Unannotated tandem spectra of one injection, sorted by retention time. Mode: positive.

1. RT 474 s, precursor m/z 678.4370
m/z (Th);I
678.438;100.0
676.418;1.3
675.438;1.0
649.935;1.3
649.441;1.2
643.430;1.3
642.930;2.2
642.426;3.1
579.340;1.1
521.289;1.0
463.256;1.0
405.209;1.2
389.249;1.2
331.214;1.0
175.140;4.8
157.128;1.1
131.077;3.0
117.097;5.1
108.091;1.7
103.045;1.8
99.088;1.2
87.051;1.1

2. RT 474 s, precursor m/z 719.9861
m/z (Th);I
717.478;16.5
716.977;54.0
716.475;100.0
715.979;20.0
693.463;25.6
667.388;22.0
609.344;23.7
551.308;17.1
447.296;22.3
435.223;18.6
389.256;14.2
319.141;20.8
306.280;15.1
291.222;14.5
233.179;14.0
186.131;23.4
175.139;56.4
133.090;14.5
131.075;19.0
117.097;44.5
115.082;16.0
99.088;21.3

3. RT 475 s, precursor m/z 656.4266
m/z (Th);I
656.425;100.0
653.401;1.0
651.398;1.2
627.924;2.0
627.429;2.0
621.416;1.2
620.914;1.8
620.414;1.9
593.350;1.5
535.307;1.2
477.277;1.1
419.225;1.5
389.254;1.4
313.204;1.1
233.179;1.2
175.137;3.7
157.130;1.3
131.077;3.3
117.097;4.5
108.094;1.1
103.046;1.6
87.050;1.8

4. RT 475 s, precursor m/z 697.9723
m/z (Th);I
694.963;41.4
694.462;94.1
681.402;31.8
671.950;31.2
671.452;21.6
623.359;25.3
507.281;21.6
449.239;22.6
447.292;18.6
391.196;19.2
389.251;28.7
333.154;23.6
313.202;26.2
233.181;25.1
186.131;19.8
175.139;51.4
158.081;19.9
157.129;17.7
157.110;25.1
117.098;100.0
103.045;25.0
99.088;21.8

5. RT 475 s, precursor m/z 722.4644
m/z (Th);I
722.464;100.0
693.966;1.0
693.455;1.5
667.387;1.9
609.348;1.8
551.304;1.7
493.262;1.8
447.296;1.7
429.287;1.2
389.258;1.5
377.184;1.8
331.212;1.0
319.139;2.0
291.224;1.1
255.161;1.1
233.181;2.4
186.129;1.8
175.139;2.9
157.126;1.8
157.110;2.5
117.098;6.3
108.092;1.1

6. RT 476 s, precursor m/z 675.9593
m/z (Th);I
672.949;22.0
672.445;49.6
649.936;25.0
649.437;46.3
579.331;33.7
521.297;29.1
463.252;33.1
405.210;31.3
389.257;27.4
347.171;29.6
313.203;22.2
233.180;48.1
186.131;34.9
175.138;72.9
157.128;33.0
157.110;21.6
131.077;32.4
117.098;100.0
115.082;37.9
108.092;25.7
103.045;40.4
99.088;34.6

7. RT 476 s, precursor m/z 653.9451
m/z (Th);I
651.408;35.8
650.430;36.3
627.928;23.5
627.417;42.2
620.913;22.4
620.413;32.4
593.349;31.6
535.311;34.0
419.226;47.4
389.252;23.9
361.187;30.2
313.203;26.2
303.144;21.6
233.181;43.8
186.131;30.4
175.138;100.0
157.110;22.9
131.076;23.6
117.097;96.4
108.093;20.4
103.046;29.9
99.089;22.5

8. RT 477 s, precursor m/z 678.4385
m/z (Th);I
678.438;100.0
649.932;0.9
649.440;1.9
637.378;2.1
579.340;1.6
521.297;1.3
505.341;1.1
463.257;1.2
447.296;1.0
405.212;2.0
389.257;1.6
347.170;1.8
313.202;1.0
233.178;1.2
186.129;0.9
175.139;3.4
157.112;1.6
131.078;1.0
117.098;4.9
103.045;2.0
99.088;1.3
87.052;1.1

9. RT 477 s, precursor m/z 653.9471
m/z (Th);I
652.399;29.3
651.397;42.8
650.433;29.5
627.927;23.6
627.427;49.9
593.354;27.5
535.314;30.7
477.270;41.4
419.228;34.3
389.254;28.8
361.184;41.7
313.201;21.8
255.162;20.2
233.180;28.8
186.130;32.3
175.139;80.2
157.128;25.9
157.109;24.7
117.098;100.0
115.082;25.1
108.092;23.0
103.046;53.1

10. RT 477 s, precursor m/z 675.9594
m/z (Th);I
672.451;82.4
649.936;20.7
649.433;46.7
637.381;29.2
579.333;30.1
521.293;28.8
463.251;31.2
447.299;21.5
405.213;38.0
389.250;22.0
347.170;27.7
313.203;26.8
233.178;18.7
186.131;41.4
175.139;78.6
157.127;30.5
157.111;29.6
117.098;100.0
115.082;22.8
103.046;25.6
99.088;24.9
87.051;20.0

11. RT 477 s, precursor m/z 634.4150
m/z (Th);I
634.411;100.0
631.450;1.3
607.365;1.1
606.415;0.8
605.405;2.2
598.903;1.0
598.403;1.4
549.325;1.0
491.283;1.6
433.246;1.3
429.282;0.9
389.253;1.8
375.203;1.4
313.199;1.3
255.163;0.9
233.180;1.5
175.138;3.2
157.128;1.5
131.077;1.4
117.098;4.7
103.046;1.1
99.088;1.5

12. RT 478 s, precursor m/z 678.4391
m/z (Th);I
678.439;100.0
649.941;1.6
649.441;2.5
637.382;2.0
579.336;1.3
521.296;1.9
463.255;1.7
447.294;1.3
405.209;2.0
389.253;1.6
347.175;1.9
313.202;1.9
233.181;1.9
186.132;1.3
175.138;3.5
157.127;1.2
157.110;1.7
131.077;1.6
117.097;4.7
103.047;1.9
99.087;1.1
87.052;1.1

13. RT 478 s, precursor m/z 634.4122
m/z (Th);I
634.412;100.0
631.458;1.2
607.366;1.1
605.905;1.1
605.414;1.9
491.284;1.1
434.253;0.9
433.246;1.8
389.249;1.6
375.204;2.0
371.248;0.8
353.233;0.9
331.214;0.9
317.164;0.9
313.204;0.9
233.181;1.7
175.139;2.7
157.128;0.8
157.110;1.2
117.098;4.1
103.047;1.4
99.088;0.8

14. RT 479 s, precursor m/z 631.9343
m/z (Th);I
628.417;49.1
607.363;38.9
605.914;38.5
605.410;64.3
549.330;33.3
491.289;38.5
447.293;38.9
433.243;72.1
389.255;57.5
375.201;47.6
371.248;35.9
331.213;31.0
233.182;58.6
186.131;35.0
175.138;100.0
161.086;38.8
157.122;35.2
133.093;41.4
117.098;95.2
108.093;40.3
103.047;60.7
99.089;30.2

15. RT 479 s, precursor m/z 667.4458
m/z (Th);I
665.420;50.8
664.912;79.0
664.408;100.0
663.913;34.6
638.386;14.2
637.374;32.6
634.920;18.3
634.417;39.8
579.341;34.8
521.296;23.8
463.253;33.7
429.289;16.4
405.214;21.0
313.204;14.2
189.119;17.3
175.139;44.2
157.130;23.2
131.078;45.3
117.097;76.0
103.045;19.8
99.088;17.9
87.052;26.9

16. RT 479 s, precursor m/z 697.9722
m/z (Th);I
696.452;6.1
695.470;11.3
694.966;36.3
694.465;100.0
693.963;16.8
671.949;7.1
671.449;8.4
664.422;7.8
623.364;8.5
565.321;6.9
449.243;7.4
391.195;11.0
389.260;8.3
235.121;6.5
233.178;11.2
175.139;18.8
158.080;14.9
157.110;8.3
131.076;13.2
117.097;32.1
108.094;7.1
103.046;9.6

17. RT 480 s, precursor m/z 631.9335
m/z (Th);I
628.925;36.1
628.426;68.7
607.369;48.8
606.414;32.0
605.910;59.0
605.405;89.8
549.326;33.6
491.285;49.0
447.288;29.4
433.247;36.3
389.252;45.7
375.203;69.5
317.159;52.1
313.200;32.2
255.161;32.1
233.177;48.4
175.140;97.5
157.128;40.4
117.097;100.0
115.082;33.4
103.044;67.5
99.088;38.6

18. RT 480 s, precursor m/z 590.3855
m/z (Th);I
590.384;100.0
588.344;2.6
587.407;2.0
577.355;2.2
555.377;8.3
554.877;27.7
554.373;45.2
533.022;3.5
532.694;4.0
505.334;2.4
461.286;3.0
447.286;3.9
411.360;1.9
389.254;5.3
331.210;3.1
233.183;3.4
175.140;5.5
131.075;8.8
117.097;8.1
115.085;2.0
99.088;2.1
81.079;3.0

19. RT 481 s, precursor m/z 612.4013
m/z (Th);I
612.400;100.0
609.696;1.4
592.383;1.9
583.900;3.1
583.403;2.7
576.888;1.9
576.389;2.3
563.347;1.9
552.371;1.8
505.297;1.8
471.387;1.8
313.196;2.4
279.236;1.6
233.179;2.7
175.139;2.4
157.129;2.6
131.076;3.3
117.097;4.5
117.061;1.8
115.081;2.2
108.093;1.5
87.052;2.2

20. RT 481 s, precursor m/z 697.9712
m/z (Th);I
696.460;14.3
694.965;72.9
694.461;100.0
693.959;13.4
681.408;19.1
671.945;15.0
671.441;26.6
664.438;22.5
623.360;19.7
565.320;13.4
507.287;18.5
391.193;21.0
371.246;16.2
233.180;18.0
186.128;14.4
176.144;15.6
175.140;46.5
157.126;14.1
133.090;24.9
131.076;58.3
117.098;54.3
115.082;30.2

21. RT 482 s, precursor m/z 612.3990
m/z (Th);I
612.399;100.0
584.400;1.8
583.898;2.5
583.396;5.2
563.346;1.5
552.364;1.1
552.040;1.2
505.302;1.0
487.320;1.1
447.266;1.5
419.262;1.1
389.218;2.9
331.180;1.0
279.241;1.0
233.181;2.6
175.137;2.8
137.111;1.0
131.077;1.6
117.098;3.8
115.081;1.2
103.083;1.2
99.087;1.5

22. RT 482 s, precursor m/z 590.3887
m/z (Th);I
590.386;100.0
587.373;3.2
555.376;9.2
554.874;23.9
554.376;34.2
553.335;2.6
533.015;3.4
505.328;2.6
499.301;3.2
447.298;3.6
403.232;3.3
401.347;2.7
389.257;5.2
371.240;2.5
343.168;2.6
233.179;2.5
175.140;6.9
158.130;2.6
145.107;2.7
131.077;13.4
117.098;9.5
87.055;2.9

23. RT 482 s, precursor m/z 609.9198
m/z (Th);I
607.730;17.0
607.402;33.1
607.057;43.7
606.714;37.8
606.409;39.8
584.401;16.1
583.899;55.4
583.396;96.7
563.342;26.8
548.028;18.4
505.310;25.7
447.263;51.6
389.217;37.9
313.204;19.8
233.177;20.9
175.138;59.0
175.101;15.2
157.131;21.2
131.077;29.2
117.098;100.0
108.093;20.3
99.089;34.5

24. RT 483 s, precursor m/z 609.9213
m/z (Th);I
607.059;44.8
606.916;23.1
606.724;56.0
606.411;45.7
584.401;21.6
583.901;59.6
583.398;100.0
563.347;32.6
505.307;33.9
447.294;24.9
447.258;39.4
389.223;44.0
331.177;22.8
313.202;21.3
233.178;23.4
175.139;79.8
175.107;27.4
157.125;22.6
131.078;28.2
117.098;79.5
117.062;27.8
87.052;25.2

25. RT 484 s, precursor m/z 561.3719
m/z (Th);I
561.365;100.0
559.383;83.4
559.322;9.6
558.993;6.0
558.325;6.4
539.301;12.2
526.360;17.6
525.854;37.9
525.354;51.3
525.293;10.6
481.270;11.3
447.298;8.1
397.232;6.1
389.255;15.0
371.247;8.6
263.242;6.1
245.229;6.8
213.126;8.1
175.140;19.0
131.075;6.2
117.096;19.0

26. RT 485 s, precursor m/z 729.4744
m/z (Th);I
729.472;100.0
693.462;1.7
681.407;2.0
623.356;1.8
565.320;2.1
507.283;1.5
449.236;1.7
447.295;1.4
391.196;1.2
313.203;1.9
233.179;3.6
186.128;1.8
175.139;4.4
158.082;1.7
157.128;1.7
157.112;1.6
117.098;7.0
115.083;1.6
108.094;1.5
103.045;2.0
99.088;2.3
87.052;1.8

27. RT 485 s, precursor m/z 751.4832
m/z (Th);I
751.486;100.0
725.430;2.1
667.388;2.4
609.346;1.7
551.310;1.3
493.268;1.7
447.298;1.3
435.225;2.0
389.254;1.6
377.181;1.4
331.213;1.6
319.142;1.7
313.200;1.4
233.178;2.5
186.129;3.2
180.093;1.3
175.139;6.0
157.128;1.6
157.110;1.6
117.097;7.2
108.094;1.0
103.047;1.1

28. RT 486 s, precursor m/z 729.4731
m/z (Th);I
729.472;100.0
700.474;1.6
681.401;2.1
623.364;1.6
565.321;1.7
507.279;1.6
449.239;2.1
447.289;1.5
391.198;1.5
389.255;2.0
333.155;1.6
331.213;1.4
313.204;1.3
233.180;3.1
186.130;2.0
175.138;4.7
157.128;1.6
157.110;1.9
131.076;1.2
117.098;6.4
99.087;1.4
87.051;1.3

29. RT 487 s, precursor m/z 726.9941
m/z (Th);I
723.485;38.2
700.469;22.3
681.405;21.3
623.367;31.8
565.322;19.6
507.278;18.5
505.339;16.7
449.239;16.9
389.254;24.0
333.156;18.4
313.203;26.8
233.180;40.7
215.152;17.4
186.130;24.0
175.139;67.2
157.128;18.2
157.110;26.7
117.098;100.0
115.083;19.7
108.094;16.6
103.047;17.8
99.087;20.6

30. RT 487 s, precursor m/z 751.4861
m/z (Th);I
751.486;100.0
726.430;1.3
725.432;2.6
667.386;2.0
609.349;2.2
551.302;1.3
493.264;1.5
447.293;1.7
435.223;1.5
389.251;2.4
371.241;1.4
313.206;1.8
233.180;2.7
215.150;1.3
186.131;3.2
175.139;5.5
157.128;1.8
157.110;2.2
131.076;1.5
117.097;7.3
103.046;1.6
99.087;2.1

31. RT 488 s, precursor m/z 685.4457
m/z (Th);I
685.446;100.0
656.441;1.7
651.390;1.8
593.349;1.0
535.312;2.0
505.334;0.9
477.267;1.6
447.293;1.4
419.229;1.8
389.255;1.3
361.187;1.5
313.203;1.1
233.180;1.4
186.131;1.6
175.139;3.6
157.112;1.4
147.070;0.9
131.077;1.0
117.098;4.2
108.093;1.2
103.046;1.4
99.088;1.2

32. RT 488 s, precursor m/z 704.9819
m/z (Th);I
701.968;26.4
701.468;54.7
695.422;46.4
678.459;27.2
637.375;34.4
579.338;29.3
521.294;30.4
505.336;22.5
463.255;24.5
447.296;28.6
405.214;22.4
389.252;41.4
347.169;23.1
331.211;23.3
313.203;23.0
233.180;45.7
186.129;39.9
175.139;77.1
157.109;42.6
117.097;100.0
103.047;31.0
99.089;25.2

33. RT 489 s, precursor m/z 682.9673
m/z (Th);I
679.461;32.3
656.948;19.9
656.445;40.2
651.394;30.9
593.352;36.1
535.309;26.9
477.266;37.9
419.230;25.6
389.255;32.0
361.188;32.7
313.200;28.4
233.180;46.2
205.112;18.7
186.131;30.8
175.139;74.8
157.128;32.0
157.113;20.3
117.098;100.0
115.082;30.1
103.046;34.8
99.088;18.3
87.052;24.4

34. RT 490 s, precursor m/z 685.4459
m/z (Th);I
685.445;100.0
656.939;1.6
656.443;2.1
651.396;2.3
593.351;2.1
535.307;1.5
477.269;2.2
447.296;1.7
419.229;2.1
389.255;2.0
361.184;1.6
331.213;1.1
313.202;1.2
303.145;0.9
233.180;1.9
186.131;1.5
175.139;3.6
157.110;1.2
131.077;1.2
117.098;3.8
103.045;1.1
99.087;1.4

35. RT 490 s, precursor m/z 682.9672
m/z (Th);I
679.960;29.0
679.452;78.9
651.396;48.9
593.354;50.0
535.316;28.4
477.266;40.5
447.293;35.4
419.228;48.1
389.257;51.7
361.190;39.3
303.145;32.9
233.178;72.3
205.112;27.7
186.130;29.3
175.139;97.8
157.128;41.6
157.110;32.6
117.098;100.0
115.083;29.0
103.046;57.3
99.088;31.2
87.051;38.2

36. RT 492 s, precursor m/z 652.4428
m/z (Th);I
650.419;60.8
650.075;24.1
649.931;40.7
649.422;100.0
648.909;58.1
619.409;28.7
607.366;58.1
549.327;43.0
491.287;56.6
447.297;22.9
433.246;77.4
389.249;21.9
376.204;21.3
375.203;60.6
233.180;32.7
175.137;72.2
161.085;43.4
157.130;30.9
131.078;26.0
117.096;91.9
115.082;41.1
103.045;61.7

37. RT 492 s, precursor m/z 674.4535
m/z (Th);I
672.460;18.5
672.416;35.4
671.921;41.3
671.423;100.0
670.923;58.0
651.393;25.9
615.755;17.5
593.354;22.7
535.310;26.8
477.267;42.8
419.226;35.5
389.255;22.1
233.180;21.2
205.113;24.6
175.140;64.0
157.127;22.6
131.077;24.6
117.097;74.7
115.082;16.5
103.045;39.3
99.089;23.5
81.040;15.5

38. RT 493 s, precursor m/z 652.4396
m/z (Th);I
650.412;43.6
650.078;28.6
649.925;23.6
649.412;97.4
648.914;52.9
619.399;30.3
607.371;35.6
596.390;23.6
596.054;22.5
583.404;25.7
549.324;38.8
491.287;28.4
433.248;40.4
375.202;25.0
299.149;23.7
175.139;28.8
157.128;31.7
131.076;34.0
117.098;100.0
115.081;26.2
103.045;54.2
87.052;18.0

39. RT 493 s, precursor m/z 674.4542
m/z (Th);I
672.931;20.8
672.433;22.4
671.925;66.1
671.422;89.9
670.928;69.8
651.394;27.8
641.421;19.2
634.910;25.2
593.354;44.6
477.265;20.6
463.288;18.1
419.231;23.2
233.182;22.9
176.143;20.8
175.138;66.8
157.128;23.4
157.109;31.4
133.093;27.3
131.074;31.4
117.098;100.0
115.082;25.8
103.046;55.2

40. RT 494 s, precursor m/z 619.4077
m/z (Th);I
619.406;100.0
617.434;4.9
617.407;3.6
616.720;4.2
616.386;11.4
616.048;6.4
597.391;3.9
596.718;4.8
584.395;8.0
583.890;23.1
583.397;36.7
540.009;4.4
461.281;4.4
447.296;4.5
403.228;5.0
337.240;9.9
279.174;3.4
157.128;4.5
137.112;3.5
131.077;10.6
117.098;8.5
99.088;3.5

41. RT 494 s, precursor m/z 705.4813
m/z (Th);I
703.943;17.7
703.426;22.9
702.474;27.1
701.973;56.6
701.469;22.4
695.413;31.2
678.461;23.3
671.442;18.5
645.086;24.0
644.755;21.6
521.300;27.3
505.336;20.0
463.258;23.2
405.213;23.8
347.173;18.1
233.179;37.4
175.140;71.9
133.093;23.0
131.077;55.0
117.097;100.0
103.047;26.0
81.038;19.2

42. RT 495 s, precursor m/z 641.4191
m/z (Th);I
641.419;100.0
621.385;1.7
613.419;1.2
612.919;3.5
612.418;5.6
605.412;1.1
581.718;1.1
581.384;2.0
563.337;1.0
505.338;1.1
505.301;2.4
447.260;2.4
389.255;1.9
389.217;1.6
331.211;1.0
313.200;1.3
175.138;2.7
131.076;1.0
117.097;3.6
117.062;1.3
99.087;1.0
87.051;1.2

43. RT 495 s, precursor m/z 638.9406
m/z (Th);I
636.072;45.1
635.936;42.1
635.732;57.8
635.415;65.3
621.383;50.2
613.419;55.2
612.916;95.7
612.418;91.5
581.718;66.3
581.378;36.1
563.352;43.3
505.304;70.6
447.290;35.6
447.260;35.9
389.254;47.3
389.219;59.4
233.181;87.9
175.138;100.0
117.096;82.9
117.061;82.5
115.081;34.3
108.093;37.4

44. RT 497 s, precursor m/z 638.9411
m/z (Th);I
636.066;48.8
635.941;34.7
635.732;44.0
635.431;100.0
621.391;45.6
613.414;39.1
612.920;75.5
612.420;81.1
581.244;56.2
563.338;65.4
505.304;51.9
447.261;71.3
389.257;34.9
389.222;66.9
331.173;28.7
233.179;49.5
186.132;28.4
175.140;77.5
133.093;27.6
117.097;87.6
117.060;34.4
115.082;25.9

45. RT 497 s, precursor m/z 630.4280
m/z (Th);I
628.391;38.6
627.397;57.6
626.900;28.2
621.389;29.6
563.338;36.1
506.300;20.1
505.292;54.0
448.264;22.7
447.257;59.5
391.234;19.7
389.220;72.0
331.181;26.1
233.183;29.4
186.110;19.5
175.139;53.5
175.103;33.8
157.110;28.9
133.092;24.8
117.098;100.0
117.061;71.7
115.080;36.1
87.053;21.1

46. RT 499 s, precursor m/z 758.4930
m/z (Th);I
758.492;100.0
739.446;2.4
681.403;2.2
623.359;2.6
565.324;1.7
507.279;1.5
505.337;1.6
449.239;1.3
447.295;2.1
391.197;1.7
389.254;2.3
331.216;1.5
313.203;1.7
233.181;2.6
215.149;1.6
186.128;1.9
175.138;3.8
157.110;3.0
117.098;6.0
103.046;2.0
99.088;1.8
87.052;1.3

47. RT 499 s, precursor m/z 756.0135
m/z (Th);I
753.498;21.1
753.006;42.3
752.505;93.3
751.998;32.5
739.446;26.9
681.402;41.4
565.325;26.4
507.289;22.4
449.238;29.0
391.197;25.4
389.254;39.0
233.179;39.7
186.130;30.6
175.138;87.0
158.080;20.5
157.128;39.6
157.109;29.5
133.094;20.8
117.097;100.0
115.082;24.9
103.047;26.9
99.087;23.0

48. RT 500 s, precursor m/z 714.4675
m/z (Th);I
714.466;100.0
709.435;2.2
651.397;1.9
593.354;1.7
535.314;1.8
505.337;1.4
477.267;1.8
447.295;1.6
419.227;1.9
389.257;1.6
361.188;1.3
331.214;1.3
313.202;1.3
233.179;2.6
186.129;1.9
175.139;3.8
157.128;1.5
157.110;1.8
117.098;5.6
115.082;1.7
103.046;2.2
99.087;1.6

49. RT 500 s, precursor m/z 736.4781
m/z (Th);I
736.479;100.0
696.422;1.2
695.421;2.8
637.378;2.3
579.335;2.5
521.292;1.9
505.335;1.3
463.253;1.3
447.296;2.3
405.214;1.8
389.253;3.0
347.174;1.3
331.211;1.8
313.201;2.2
233.180;1.6
215.151;1.1
186.129;2.2
175.138;4.3
157.110;3.0
117.098;5.2
115.082;1.3
103.046;1.6

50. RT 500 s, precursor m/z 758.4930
m/z (Th);I
758.493;100.0
739.446;2.3
681.402;3.1
623.369;2.2
565.321;1.7
505.332;2.0
449.236;2.2
447.294;2.3
391.196;2.1
389.252;2.3
333.155;1.5
331.212;1.8
313.201;2.5
233.182;2.7
186.131;2.2
175.139;4.7
157.127;2.1
157.111;2.7
117.098;7.9
115.083;2.1
103.047;2.3
99.088;1.6

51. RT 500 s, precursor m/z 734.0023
m/z (Th);I
730.992;24.9
730.485;50.7
707.480;17.5
695.418;33.2
637.378;21.4
579.336;25.6
521.297;18.8
505.332;22.0
463.249;23.7
447.297;18.2
405.212;20.8
389.253;31.0
347.171;18.9
233.180;24.2
186.130;29.5
175.138;63.5
165.088;17.9
157.110;23.3
117.098;100.0
115.082;24.5
103.046;25.8
99.088;19.3

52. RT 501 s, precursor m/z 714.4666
m/z (Th);I
714.466;100.0
709.436;2.2
651.394;2.1
593.355;2.0
535.313;2.0
477.270;1.6
447.294;1.7
419.225;2.1
389.255;2.4
361.185;1.5
313.202;2.2
233.177;1.5
205.111;1.2
186.130;1.2
175.138;3.1
172.096;1.4
157.127;1.8
157.109;2.5
117.098;5.7
115.082;1.3
103.046;1.6
99.087;1.4

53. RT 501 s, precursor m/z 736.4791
m/z (Th);I
736.480;100.0
695.419;2.7
637.378;3.2
579.337;2.0
563.379;1.3
521.295;2.0
463.253;2.3
447.293;2.0
405.210;1.8
389.257;2.1
347.174;1.3
331.212;1.5
313.203;2.3
233.178;2.6
186.130;3.1
175.138;4.4
157.127;2.2
157.111;2.3
117.098;7.2
103.047;1.5
99.088;1.8
87.052;1.4

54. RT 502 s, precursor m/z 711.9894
m/z (Th);I
710.439;27.9
709.433;46.6
709.128;32.0
708.479;50.3
651.396;45.0
593.352;48.1
535.307;32.8
477.271;35.8
447.291;36.6
419.228;36.4
389.254;34.6
371.242;30.5
361.188;33.1
331.215;26.7
233.181;41.8
175.138;83.5
157.129;32.2
157.108;32.2
117.098;100.0
115.081;26.7
103.046;37.2
99.087;27.7

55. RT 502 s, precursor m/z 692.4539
m/z (Th);I
692.453;100.0
689.453;1.0
665.410;3.0
663.952;1.2
607.367;2.2
549.325;1.9
505.334;1.3
491.288;2.3
447.297;2.6
433.243;3.2
389.254;2.2
375.199;1.6
331.216;1.3
313.203;2.3
233.181;2.5
175.137;4.2
161.086;1.4
157.128;1.9
157.109;1.2
117.098;4.4
103.045;2.6
99.087;2.0

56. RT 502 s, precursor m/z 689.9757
m/z (Th);I
686.452;40.4
665.407;40.9
663.944;23.3
663.454;22.6
607.367;34.8
549.327;36.5
491.289;28.7
447.295;27.1
433.242;43.6
389.253;35.6
375.204;26.8
371.245;21.5
233.178;52.6
186.127;20.5
175.139;72.9
161.088;24.6
157.126;29.9
157.111;32.7
117.097;100.0
108.093;21.0
103.045;43.8
99.087;24.5

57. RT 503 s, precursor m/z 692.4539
m/z (Th);I
692.453;100.0
665.406;2.6
663.453;2.2
607.371;2.1
549.329;1.9
505.338;1.4
491.284;2.7
447.295;2.4
433.241;2.6
389.254;2.7
375.199;2.1
331.213;1.4
255.162;1.2
233.180;2.6
186.129;2.0
175.138;4.4
157.127;2.1
157.109;2.2
117.098;5.3
115.082;1.8
103.047;2.4
99.086;1.8

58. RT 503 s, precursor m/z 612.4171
m/z (Th);I
612.416;100.0
593.375;1.2
564.384;1.2
563.378;3.3
506.333;2.0
505.338;4.1
503.317;1.4
448.297;1.3
447.297;6.2
390.260;1.4
389.253;3.9
371.237;1.3
331.212;3.7
313.201;2.2
255.160;1.6
233.181;1.2
177.122;1.2
175.139;4.1
157.110;2.0
117.097;5.7
115.082;1.1
99.089;1.5

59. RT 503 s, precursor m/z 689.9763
m/z (Th);I
686.463;61.9
665.409;52.0
663.956;23.8
663.454;34.7
607.367;49.8
505.333;23.8
491.284;44.3
447.295;34.7
433.241;41.1
389.251;33.4
375.204;34.7
313.203;25.2
233.180;50.7
186.129;26.6
175.139;68.4
161.085;24.6
157.127;26.2
117.097;100.0
115.081;35.3
108.092;23.8
103.046;50.9
99.087;25.3

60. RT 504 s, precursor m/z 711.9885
m/z (Th);I
709.788;25.5
709.445;49.7
709.125;59.0
708.983;47.6
708.791;46.9
708.479;100.0
707.979;15.5
593.350;22.6
535.311;25.1
505.338;17.7
477.264;21.3
447.291;31.3
419.227;14.2
389.256;22.9
361.186;14.8
313.205;21.0
233.178;30.0
186.130;21.3
175.139;61.5
157.128;13.8
117.097;62.2
103.046;26.1

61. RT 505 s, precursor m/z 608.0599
m/z (Th);I
606.388;54.2
606.052;42.2
563.377;11.8
505.344;13.5
447.294;17.7
389.254;19.3
370.358;24.9
369.354;100.0
313.203;11.0
285.264;15.4
257.231;15.0
243.218;11.4
205.201;10.4
203.185;12.9
189.169;15.2
179.184;12.4
175.141;16.4
163.154;15.2
149.138;17.5
135.123;12.5
123.124;12.0
117.097;14.9

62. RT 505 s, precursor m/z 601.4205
m/z (Th);I
599.689;26.1
598.359;18.8
597.352;27.6
563.375;43.9
539.306;28.1
506.337;22.7
505.341;58.6
484.294;23.0
447.297;86.2
397.242;22.5
390.259;38.8
389.254;86.3
331.215;41.5
313.203;37.3
233.180;36.7
175.139;52.9
157.130;26.6
133.092;34.8
117.097;100.0
115.083;19.7
99.087;32.6
89.067;22.3

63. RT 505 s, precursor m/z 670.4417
m/z (Th);I
670.440;100.0
641.936;3.2
641.438;3.4
621.386;1.5
564.351;1.3
563.344;2.2
505.341;1.5
505.303;1.8
447.261;4.0
389.255;3.1
389.217;3.0
371.241;1.6
331.211;2.3
313.198;1.4
186.128;1.9
175.138;5.1
157.107;1.9
117.098;9.4
117.061;2.3
115.082;1.7
99.088;2.8
89.069;1.4

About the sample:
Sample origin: Mus musculus
Instrument: impact
Time: day 14 post-infection
Material: feces
Health: Chagas disease (infected)
Latitude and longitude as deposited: 32.84 N, 117.26 W
Infection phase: post
Method: LC-MS C18 positive ESI, maXis Impact
Extract: 50% methanol
Treatment: Trypanosoma cruzi infection (CL+Luc)
